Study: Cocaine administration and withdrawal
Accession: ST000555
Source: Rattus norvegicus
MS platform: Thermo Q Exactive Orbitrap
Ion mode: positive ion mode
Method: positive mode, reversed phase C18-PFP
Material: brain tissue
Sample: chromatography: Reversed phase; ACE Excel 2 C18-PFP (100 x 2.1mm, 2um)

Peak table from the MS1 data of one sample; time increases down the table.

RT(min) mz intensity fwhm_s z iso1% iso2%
0.51 146.2 9.2e5 4 - - -
0.55 138.0 4.2e5 4 - - -
0.55 136.9 2.1e6 4 - - -
0.55 218.8 9.9e5 3 - - -
0.55 119.1 6.5e5 4 1 16 30
0.55 219.9 2.9e5 4 - - -
0.55 246.8 1.8e5 3 - - -
0.55 149.0 1.3e5 4 - - -
0.56 123.0 5.1e6 4 1 14 14
0.56 150.9 3.1e6 4 1 18 17
0.56 164.8 1.3e6 4 - - -
0.56 139.0 7.1e5 4 1 4 -
0.56 166.9 6.1e5 4 - - -
0.56 133.1 5.0e5 3 1 14 24
0.56 232.8 4.5e5 3 - - -
0.56 178.9 4.2e5 4 - - -
0.56 89.2 3.6e5 3 - - -
0.56 166.1 3.5e5 4 - - -
0.56 234.8 2.8e5 3 1 20 17
0.56 220.9 2.7e5 3 1 23 -
0.56 180.9 2.1e5 4 - - -
0.56 233.9 1.7e5 3 - - -
0.56 180.1 1.5e5 4 - - -
0.57 103.2 8.8e5 4 1 16 -
0.57 105.1 8.2e5 4 1 16 -
0.57 163.0 1.8e5 4 - - -
0.58 147.2 3.2e6 2 1 8 -
0.62 107.1 4.8e5 3 - - -
0.62 152.4 1.3e5 2 - - -
0.63 168.9 6.4e5 3 - - -
0.63 191.0 4.9e5 3 - - -
0.63 207.0 3.0e5 3 1 21 19
0.63 274.9 2.3e5 2 - - -
0.63 258.9 2.2e5 3 - - -
0.63 342.8 1.9e5 2 - - -
0.63 494.7 1.7e5 2 1 17 -
0.63 290.9 1.6e5 2 - - -
0.63 326.8 1.5e5 3 - - -
0.63 358.9 1.5e5 2 - - -
0.63 510.7 1.4e5 3 1 24 -
0.63 194.1 3.2e5 3 - - -
0.64 213.2 3.1e5 1 - - -
0.64 197.2 1.8e5 1 - - -
0.64 178.2 1.7e5 4 - - -
0.64 296.9 1.3e5 1 - - -
0.64 175.2 7.6e6 1 1 8 -
0.64 156.1 2.1e6 2 1 8 -
0.64 104.2 1.3e6 2 1 11 -
0.64 222.1 7.0e5 1 1 12 -
0.64 170.2 5.1e5 1 - - -
0.64 206.1 3.0e5 1 - - -
0.64 164.1 2.5e5 1 - - -
0.64 114.2 2.0e5 1 - - -
0.64 358.3 1.6e5 1 - - -
0.65 106.1 1.8e6 1 - - -
0.65 133.2 6.0e5 3 - - -
0.65 142.1 5.9e5 2 1 15 8
0.66 184.1 1.1e7 2 1 6 1
0.66 90.1 1.0e7 2 1 4 1
0.66 367.1 1.6e6 1 1 10 3
0.66 329.8 8.3e5 2 1 17 -
0.66 324.9 3.9e5 1 - - -
0.66 126.2 2.0e5 2 - - -
0.66 309.0 1.8e5 2 - - -
0.66 134.2 1.8e5 2 - - -
0.66 339.0 1.5e5 2 1 28 -
0.66 215.1 1.4e5 2 - - -
0.66 147.1 1.2e7 2 - - -
0.66 216.1 3.9e5 3 1 15 -
0.66 292.9 3.4e5 1 1 16 -
0.66 399.0 2.0e5 2 1 23 -
0.66 441.2 1.5e5 1 - - -
0.66 130.2 1.3e5 2 - - -
0.66 189.3 1.3e5 4 - - -
0.67 162.2 7.5e6 1 1 9 -
0.67 258.2 3.3e6 2 1 9 -
0.67 120.1 2.6e6 2 - - -
0.67 132.2 3.4e5 2 - - -
0.67 265.1 1.8e5 2 - - -
0.68 148.1 8.2e6 2 1 6 2
0.68 334.6 5.4e5 3 - - -
0.68 306.9 2.4e5 2 1 11 -
0.68 299.8 1.6e5 2 1 11 -
0.69 198.1 1.2e6 2 1 10 -
0.69 349.9 2.5e5 2 1 18 -
0.69 327.7 2.5e5 2 1 23 -
0.69 357.0 2.3e5 2 - - -
0.69 207.8 2.0e5 2 - - -
0.69 374.8 1.6e5 2 - - -
0.69 367.8 1.5e5 1 1 18 13
0.69 166.1 1.6e6 2 1 8 8
0.69 121.2 6.7e5 2 - - -
0.69 169.2 5.9e5 2 - - -
0.69 170.1 5.2e5 3 1 12 4
0.69 335.0 3.1e5 3 1 10 7
0.69 248.1 2.2e5 2 1 11 5
0.69 202.0 1.9e5 3 - - -
0.69 187.9 1.8e5 3 - - -
0.69 194.9 1.3e5 6 - - -
0.70 205.2 3.1e5 3 1 16 -
0.70 309.1 2.9e5 3 - - -
0.70 285.0 2.3e5 2 - - -
0.71 285.9 1.6e6 2 1 7 4
0.71 278.9 9.5e5 2 1 8 3
0.71 465.8 1.4e5 2 1 20 -
0.71 146.2 3.7e5 2 - - -
0.71 538.6 1.6e5 4 - - -
0.72 99.1 3.7e5 3 - - -
0.72 153.1 2.9e5 2 1 7 -
0.72 127.2 2.4e5 2 1 11 -
0.73 191.0 1.1e6 2 1 5 2
0.73 440.8 9.6e5 3 1 14 4
0.73 782.8 7.1e5 2 1 26 9
0.73 173.1 3.9e5 4 - - -
0.73 131.0 2.7e5 2 - - -
0.73 310.1 1.9e5 2 1 10 -
0.73 104.1 1.2e6 2 1 6 -
0.73 110.3 8.8e5 11 - - -
0.73 684.8 7.1e5 2 1 26 8
0.73 203.2 5.5e5 2 1 16 -
0.73 360.0 3.1e5 4 1 13 -
0.73 514.9 2.7e5 3 1 16 5
0.73 325.0 2.2e5 2 1 18 -
0.73 782.1 2.1e5 2 - - -
0.73 342.9 1.8e5 3 - - -
0.74 93.1 1.0e7 7 1 3 1
0.74 124.9 1.3e6 6 1 6 -
0.74 111.0 1.2e6 7 1 5 -
0.74 185.0 8.9e5 3 - - -
0.75 207.8 2.7e5 2 1 8 -
0.75 124.3 2.2e5 8 - - -
0.75 116.1 1.9e7 3 1 6 -
0.75 230.9 5.6e5 2 1 13 -
0.75 162.2 2.5e5 3 - - -
0.75 457.9 2.2e5 2 1 18 8
0.75 222.0 1.8e5 5 - - -
0.78 602.8 1.9e5 6 - - -
0.80 352.9 1.7e5 3 1 17 6
0.80 198.1 1.4e5 3 - - -
0.80 272.0 6.7e5 2 1 11 3
0.80 508.9 5.1e5 2 1 16 5
0.81 758.7 3.8e5 2 1 27 10
0.82 175.2 1.8e6 3 1 9 1
0.82 486.1 1.4e5 3 - - -
0.83 522.0 8.3e5 2 1 16 6
0.83 504.7 5.3e5 2 1 19 4
0.83 486.8 4.8e5 2 1 17 5
0.83 203.2 1.8e5 2 - - -
0.83 504.0 1.6e5 2 - - -
0.85 255.0 2.0e6 2 1 12 2
0.88 150.1 1.1e6 2 1 13 9
0.88 198.1 1.4e5 3 - - -
0.89 666.9 8.7e5 2 1 29 8
0.89 683.9 6.1e5 3 1 26 8
0.89 666.2 2.9e5 2 - - -
0.91 278.1 7.0e5 3 1 14 4
0.91 160.2 3.6e5 2 1 11 -
0.93 416.8 1.6e5 3 1 20 6
0.93 136.1 2.0e5 2 - - -
0.93 433.9 1.8e5 3 1 21 7
0.94 141.1 1.5e5 2 1 11 -
0.95 666.8 6.4e5 2 1 29 8
0.95 683.9 4.0e5 2 1 26 9
0.95 154.1 1.5e5 2 - - -
0.95 666.2 1.5e5 3 - - -
0.96 784.0 7.1e5 2 1 34 9
0.97 118.1 4.1e7 3 1 4 -
0.98 234.9 9.1e5 2 1 13 2
0.98 209.9 2.9e5 3 1 10 -
0.98 360.6 1.3e5 2 1 21 -
0.98 234.1 1.3e5 3 - - -
0.98 146.2 9.9e5 2 1 7 -
0.98 244.0 5.4e5 2 1 12 -
0.98 486.9 1.4e5 2 1 18 -
1.00 311.9 1.4e5 2 1 16 -
1.03 829.8 3.3e5 4 - - -
1.03 130.2 2.0e5 2 - - -
1.05 189.1 2.3e5 3 1 12 -
1.06 828.8 1.2e6 4 - - -
1.06 846.0 6.0e5 4 1 35 13
1.06 828.2 2.6e5 3 - - -
1.06 830.8 1.3e5 4 1 22 -
1.08 256.1 1.7e5 2 1 14 -
1.09 170.1 7.3e6 2 1 9 1
1.09 338.8 1.5e5 2 1 16 -
1.10 998.0 3.1e5 2 1 41 6
1.11 130.1 4.5e5 2 1 12 -
1.11 169.1 1.4e6 3 - - -
1.11 336.8 5.6e5 2 1 12 -
1.11 185.1 1.5e5 2 - - -
1.11 503.9 1.5e5 3 - - -
1.12 124.1 1.5e6 2 - - -
1.12 504.6 2.4e5 2 1 20 5
1.12 672.5 2.0e5 3 1 32 -
1.12 176.1 1.4e5 2 - - -
1.13 153.1 2.3e7 2 1 6 4
1.13 304.8 1.6e5 1 1 14 -
1.14 150.1 3.7e6 2 1 8 -
1.14 198.1 1.0e6 2 1 12 4
1.14 102.2 2.5e5 28 - - -
